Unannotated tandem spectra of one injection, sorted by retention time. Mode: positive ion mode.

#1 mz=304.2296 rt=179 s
>25%: 69.0699 107.0490 111.1168 190.8727 208.8828 225.0551 229.0855 257.0814 286.2196 | 5-25%: 75.0260 121.0288 167.0705 197.0596 216.7949 226.0577 230.0891 233.9849 235.8704 241.0498 253.8821 258.0817 304.2318

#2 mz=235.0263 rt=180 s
>25%: 111.0439 155.0700 173.0807 189.0206 217.1067 | 5-25%: 100.1116 101.0596 116.9633 144.9942 163.0051 174.0845 179.1068 207.0317 218.1099 | <5%: 83.0490 89.0595 100.9684 130.9789 156.0736 193.9308 199.0956 217.1962

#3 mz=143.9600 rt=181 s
>25%: 84.9595 | 5-25%: 55.0544 97.1011 99.0440 103.9554 104.0085 122.0192 127.0388 | <5%: 67.9347 81.0696 83.0853 85.9452 98.0599 102.0130 121.9658 126.9719

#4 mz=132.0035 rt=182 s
>25%: 72.9370 113.9635 115.9639 | 5-25%: 73.0647 75.0260 78.9991 79.9964 87.0438 88.0041 89.0014 90.9474 105.0696 117.9593 | <5%: 91.0540 127.9793

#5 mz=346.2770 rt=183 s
>25%: 75.0259 286.2190 304.2293 | 5-25%: 93.0366 117.0729 138.0547 265.0346 287.2220 | <5%: 89.0414 230.2116 242.2306 305.2331

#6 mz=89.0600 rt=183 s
>25%: 56.9649 61.0286 70.0649 72.0444 | 5-25%: 70.0127 72.0806 89.0596

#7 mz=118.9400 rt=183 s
>25%: 91.0542 | 5-25%: 75.0261 77.0226 101.0231 115.9640 | <5%: 56.9423 56.9649 58.0652 70.0124 72.9368 73.0283 76.0255 78.9989 88.0040

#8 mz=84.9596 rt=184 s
>25%: 56.9649 67.0539 84.9595 | 5-25%: 50.0714 51.0022 67.0164

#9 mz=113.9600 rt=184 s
>25%: 67.0543 69.0699 72.9370 79.0542 95.0490 96.0807 97.0647 | 5-25%: 65.0385 68.0494 68.0574 71.0491 73.0648 85.0647 86.0962 113.9637

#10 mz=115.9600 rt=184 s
>25%: 69.0699 75.0260 88.0756 | 5-25%: 56.9650 59.0493 70.0651 72.0807 73.0647 74.9375 89.0596 93.0366 97.0647 98.9612 99.0074 | <5%: 57.9349 71.0490 72.0442 89.0415

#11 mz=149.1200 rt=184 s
>25%: 59.0493 73.0647 121.0283 132.0034 | 5-25%: 74.0679 84.9595 89.9398 104.0085 105.0333 113.9401 113.9633 122.0188 130.9663 131.0491 | <5%: 65.0385 72.9368 80.9924 87.0437 93.0333 112.9555 122.0315 131.9509

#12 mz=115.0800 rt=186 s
>25%: 56.9650 69.0699 70.0652 75.0260 79.0541 88.0756 96.0806 97.0648 | 5-25%: 55.0543 67.0540 72.0805 72.9370 73.0648 74.9374 93.0366 | <5%: 55.0179 59.0492 68.0573 69.0334 70.0732 87.0442 96.0521

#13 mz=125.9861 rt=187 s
>25%: 69.0335 81.0333 81.0698 84.9596 89.9398 109.0283 109.1011 | 5-25%: 56.9649 57.0335 67.0542 67.9348 79.0540 80.9923 83.0490 84.9375 85.0281 85.0645 85.9453 99.0437 108.9613 109.0645 111.0202

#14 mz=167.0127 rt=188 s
>25%: 84.9596 | 5-25%: 59.0493 73.0647 105.9629 111.0206 124.9561 142.9665 149.0238 149.0448 | <5%: 79.0541 103.9556 105.0333 107.0491 107.0855 113.9404 121.0645 121.1012 125.9641 125.9861 126.9720 149.0599

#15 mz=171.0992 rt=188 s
>25%: 69.0698 84.9596 109.9587 115.0388 130.9663 171.0991 | 5-25%: 68.9969 72.9370 83.0853 88.9523 89.0707 89.9398 93.0697 97.0646 98.9611 107.0854 111.0437 125.0960 128.9504 135.1167 139.0386 157.0125

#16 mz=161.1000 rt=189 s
>25%: 75.0260 84.9596 99.9690 113.9635 118.0317 133.0647 | 5-25%: 56.9423 68.9970 72.9372 92.0525 97.9687 98.9612 101.0233 101.0596 114.9560 114.9654 115.9636 117.0698 117.9795 125.9860 129.0182 141.9584

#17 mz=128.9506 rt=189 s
>25%: 55.0545 68.9971 83.0853 | 5-25%: 59.0492 69.0699 71.0492 83.0490 84.0444 84.0806 88.0756 101.0595 111.0803 111.9682 | <5%: 70.9418 101.0231

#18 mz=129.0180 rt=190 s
>25%: 68.9971 | 5-25%: 55.0545 59.0492 69.0698 71.0491 83.0489 83.0854 84.0443 84.0806 88.0756 89.0595 101.0596 111.0805 111.9682 129.0182 | <5%: 69.0333 70.9416 101.0234

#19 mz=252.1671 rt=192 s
>25%: 120.0568 149.0231 | 5-25%: 59.0492 87.9644 101.0593 105.0334 113.9640 121.0596 150.0263 152.0464 163.0755 172.9213

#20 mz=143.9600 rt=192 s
>25%: 84.9595 | 5-25%: 55.0544 85.0282 97.1008 103.9554 104.0085 122.0188 127.0388 | <5%: 69.0332 69.0697 71.0488 81.0697 83.0853 85.9451 97.0647 98.0598 99.0438 107.0853 108.9611 121.9658 125.0956 126.9716

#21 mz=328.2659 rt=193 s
>25%: 75.0260 98.9840 | 5-25%: 117.0728 286.2199 | <5%: 93.0364 218.8664 246.8609 304.2290

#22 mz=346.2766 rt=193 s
>25%: 75.0260 286.2191 | 5-25%: 93.0365 117.0728 138.0549 242.2300 287.2230 304.2295 | <5%: 89.0415 230.2109 265.0327

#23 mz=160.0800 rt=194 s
>25%: 97.9686 113.9635 | 5-25%: 56.9424 72.9370 75.0259 92.0524 118.0316 127.9790 133.0645 141.9584

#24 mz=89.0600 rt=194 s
>25%: 56.9649 61.0285 70.0650 72.0443 | 5-25%: 72.0807

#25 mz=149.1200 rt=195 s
>25%: 59.0494 73.0647 121.0284 132.0035 | 5-25%: 65.0385 84.9598 89.9398 104.0086 105.0333 113.9402 113.9636 122.0193 130.9664 131.0491 | <5%: 71.9291 72.9369 74.0678 87.0440 93.0332 96.0329 112.9554 121.0645

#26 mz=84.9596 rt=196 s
>25%: 56.9648 67.0165 67.0540 84.9596

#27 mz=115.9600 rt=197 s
>25%: 75.0260 88.0755 | 5-25%: 56.9650 59.0493 69.0698 70.0651 73.0647 74.9374 89.0415 93.0365 97.0646 99.0077 | <5%: 72.0806 89.0594

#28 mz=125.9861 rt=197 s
>25%: 81.0333 81.0697 84.9596 109.0281 109.1009 | 5-25%: 56.9649 67.0541 67.9347 69.0333 69.0696 78.9969 79.0540 80.9925 83.0490 85.0284 85.0646 85.9452 89.9397 99.0029 99.0438 107.0852 109.0646

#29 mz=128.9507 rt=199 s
>25%: 55.0545 68.9971 83.0854 | 5-25%: 59.0491 69.0699 71.0491 83.0490 84.0444 84.0807 88.0755 96.9609 101.0230 101.0597 111.0803 111.9682 128.9509 | <5%: 55.9345

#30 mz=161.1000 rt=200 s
>25%: 75.0260 84.9596 113.9636 118.0317 133.0647 | 5-25%: 56.9422 72.9369 74.0418 92.0525 97.9686 98.9611 99.9690 101.0597 114.9560 114.9647 115.9639 117.0699 117.9797 125.9861 136.0422

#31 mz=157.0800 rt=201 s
>25%: 69.0698 106.9919 111.9682 115.9639 157.0835 | 5-25%: 56.9649 68.9971 74.9377 78.9971 81.0698 93.0698 95.0854 95.9732 97.0283 97.0649 97.1012 111.0077 111.0802 113.9639 121.1010 139.0752 139.1118

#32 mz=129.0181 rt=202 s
>25%: 55.0545 68.9971 83.0854 | 5-25%: 59.0493 69.0699 70.9416 71.0491 83.0489 84.0440 84.0807 88.0755 96.9607 101.0231 101.0596 111.0805 111.9684 129.0182 | <5%: 55.9344 67.0541

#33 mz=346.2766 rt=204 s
>25%: 75.0260 286.2191 304.2294 | 5-25%: 93.0365 117.0729 287.2213 | <5%: 89.0415 230.2109 242.2300 305.2320

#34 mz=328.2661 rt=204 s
>25%: 75.0260 98.9840 | 5-25%: 286.2188 | <5%: 75.8790 89.0594 93.0365 117.0726 136.8853 153.0693 180.9944 208.9892 218.8671 246.8621 296.0914 304.2317

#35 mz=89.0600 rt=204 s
>25%: 56.9650 61.0286 70.0653 72.0444 | 5-25%: 72.0807 80.0381 89.0595

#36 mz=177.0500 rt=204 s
>25%: 149.0232 | 5-25%: 96.9608 113.9637 114.9714 117.9348 128.9506 135.9453 150.0266 158.9612 | <5%: 55.9346 107.9503 118.0318 141.9586 159.9456

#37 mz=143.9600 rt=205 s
>25%: 84.9596 | 5-25%: 55.0545 71.0490 83.0854 85.0283 97.1012 99.0439 103.9554 104.0085 121.9660 122.0193 127.0384 | <5%: 59.0492 81.0697 85.9453 97.0648 107.0854 125.0231 125.0959 126.9719

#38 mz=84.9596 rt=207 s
>25%: 56.9649 67.0542 | 5-25%: 67.0166 84.9596

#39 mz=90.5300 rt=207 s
>25%: 56.9650 72.9371 | 5-25%: 61.0073 65.0388 70.0126 72.0806 | <5%: 70.9803

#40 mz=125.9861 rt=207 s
>25%: 67.9348 69.0334 79.0542 81.0334 81.0697 84.9595 89.9396 109.0282 109.1011 | 5-25%: 56.9649 67.0541 69.0697 71.0490 80.9926 83.0491 85.0647 85.9453 99.0032 99.0440 107.0854 108.9614 109.0648

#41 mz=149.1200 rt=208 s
>25%: 59.0493 73.0647 121.0283 | 5-25%: 74.0680 89.9398 104.0084 105.0330 113.9634 122.0192 130.9663 132.0034 | <5%: 60.0526 65.0385 93.0331 112.9552 113.9400 131.0489

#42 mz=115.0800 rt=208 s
>25%: 56.9650 69.0699 70.0650 75.0260 79.0541 88.0756 97.0647 | 5-25%: 59.0492 72.0805 72.9369 73.0646 74.9374 93.0365 96.0807 | <5%: 55.0179 55.0543 67.0542 68.0496 69.0335 80.0573 87.0438 97.0283

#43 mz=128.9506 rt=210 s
>25%: 55.0545 68.9971 69.0699 71.0490 83.0854 84.0808 | 5-25%: 55.0179 59.0492 83.0489 84.0441 88.0754 96.9610 97.0283 101.0228 101.0594 111.0804 111.9682 128.9507 | <5%: 69.0335 70.9417 111.0445 111.1166

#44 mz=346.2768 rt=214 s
>25%: 75.0260 286.2192 304.2294 | 5-25%: 89.0414 93.0366 117.0727 242.2295 287.2227 | <5%: 305.2305

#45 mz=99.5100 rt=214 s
>25%: 56.9650 61.0074 70.0125 81.0698 83.0854 | 5-25%: 55.0545 70.9803 71.0492 72.9370 77.9987 78.9991 79.0178 79.0541 88.0042 89.0019 | <5%: 82.0731 87.0039

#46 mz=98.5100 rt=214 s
>25%: 56.9650 61.0075 70.0126 72.9370 81.0698 | 5-25%: 70.9803 71.0490 77.9988 78.9986 79.0178 79.0541 87.0039 88.0040 90.9476 | <5%: 77.0203

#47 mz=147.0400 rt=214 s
>25%: 68.9971 96.9610 100.0756 119.0491 128.9507 129.0181 130.0077 | 5-25%: 72.9369 73.0645 78.9970 82.0651 88.9523 91.0542 101.0234 101.0597 105.9539 123.9646 124.0151 | <5%: 55.9344 59.0491 70.9579 110.0087

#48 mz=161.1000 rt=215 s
>25%: 75.0260 84.9595 92.0525 99.9689 113.9634 118.0316 133.0645 | 5-25%: 56.9422 72.9368 97.9686 98.9611 101.0594 114.9651 117.0696 117.9793 125.9858 136.0418 141.9582 | <5%: 68.9970 74.0417 105.0696 114.9559

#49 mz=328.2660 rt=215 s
>25%: 75.0260 98.9841 | 5-25%: 89.0597 117.0730 180.9944 208.9892 286.2187 | <5%: 93.0365 191.0025 234.7329 278.3219

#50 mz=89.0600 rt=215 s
>25%: 56.9650 61.0286 70.0650 72.0444 72.0805 89.0595 | 5-25%: 58.0067

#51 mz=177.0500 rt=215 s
>25%: 149.0231 | 5-25%: 96.9608 113.9635 114.9714 117.9347 118.0315 128.9505 135.9453 150.0265 158.9610 | <5%: 55.9347 70.9577 75.0260 107.9504 141.9583 159.9454 177.0538

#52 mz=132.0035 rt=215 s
>25%: 72.9371 113.9636 | 5-25%: 73.0647 75.0260 78.9989 87.0438 88.0041 89.0018 90.9474 105.0697 115.9641 117.9597

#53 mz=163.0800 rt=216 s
>25%: 57.0702 84.9596 89.0596 105.0334 121.0648 131.0490 145.0646 | 5-25%: 55.0542 55.9344 69.0334 72.9370 83.0853 85.0283 99.9690 101.9643 103.0538 113.9633 117.0692 119.9746 135.0441 151.0392 | <5%: 107.0491

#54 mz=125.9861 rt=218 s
>25%: 81.0334 81.0698 84.9596 89.9399 109.0283 109.1009 | 5-25%: 56.9649 67.0542 67.9348 69.0334 69.0697 71.0492 79.0540 80.9925 83.0492 85.0647 85.9453 99.0027 99.0441 108.9614 109.0647 111.0205

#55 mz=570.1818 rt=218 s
>25%: 97.0283 171.0653 | 5-25%: 139.0388 192.9663 220.0601 240.9311 311.1191 | <5%: 64.0636 141.0318 282.8440 309.2452

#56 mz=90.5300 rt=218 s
>25%: 56.9650 65.0387 72.9370 | 5-25%: 61.0073 70.0125 72.0806 | <5%: 70.9805

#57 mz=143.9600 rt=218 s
>25%: 84.9596 | 5-25%: 55.0544 97.1011 103.9554 104.0085 122.0192 127.0389 | <5%: 69.0334 69.0697 81.0697 83.0853 85.0282 85.0646 85.9452 99.0438 107.0858 108.9613 125.0962 126.9720

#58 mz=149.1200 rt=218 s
>25%: 59.0494 73.0647 121.0283 132.0035 | 5-25%: 65.0385 84.9597 89.9398 104.0086 105.0332 113.9404 113.9634 122.0191 130.9663 | <5%: 72.9369 74.0679 80.9924 87.0439 93.0335 105.9626 112.9555 131.0493

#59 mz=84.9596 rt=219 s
>25%: 56.9649 84.9596 | 5-25%: 53.0023 57.0337 71.0294

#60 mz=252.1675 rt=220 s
>25%: 120.0569 149.0229 | 5-25%: 59.0491 97.9777 101.0596 113.9638 118.0317 121.0592 136.8624 152.0474 163.0755 | <5%: 52.0204

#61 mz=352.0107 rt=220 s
>25%: 180.9940 208.9890 | 5-25%: 107.0488 113.9634 117.0976 220.9897 223.0066 266.9962 290.0076 | <5%: 91.9816 117.0403 345.3640

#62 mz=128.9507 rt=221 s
>25%: 55.0545 68.9971 69.0698 71.0491 83.0854 84.0805 88.0756 111.0803 | 5-25%: 55.0180 55.9346 59.0492 70.9418 73.0646 78.9969 83.0490 84.0443 93.0699 96.9610 101.0597 111.0439 111.9682 128.9506

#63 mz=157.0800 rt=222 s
>25%: 69.0700 106.9920 111.9683 115.9640 157.0836 | 5-25%: 56.9650 68.9970 74.9376 78.9970 81.0697 93.0698 95.0854 95.9732 97.0283 97.0645 111.0801 121.1011 139.0757 139.1113 | <5%: 67.0542 113.9633 121.0073

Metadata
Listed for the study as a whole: Bacteria, Fungi
Acquired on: Q Exactive Plus
Method: reverse phase LC-MS/MS, Q Exactive Plus
Material: wood shavings extract
Extract: 50% methanol soak
Data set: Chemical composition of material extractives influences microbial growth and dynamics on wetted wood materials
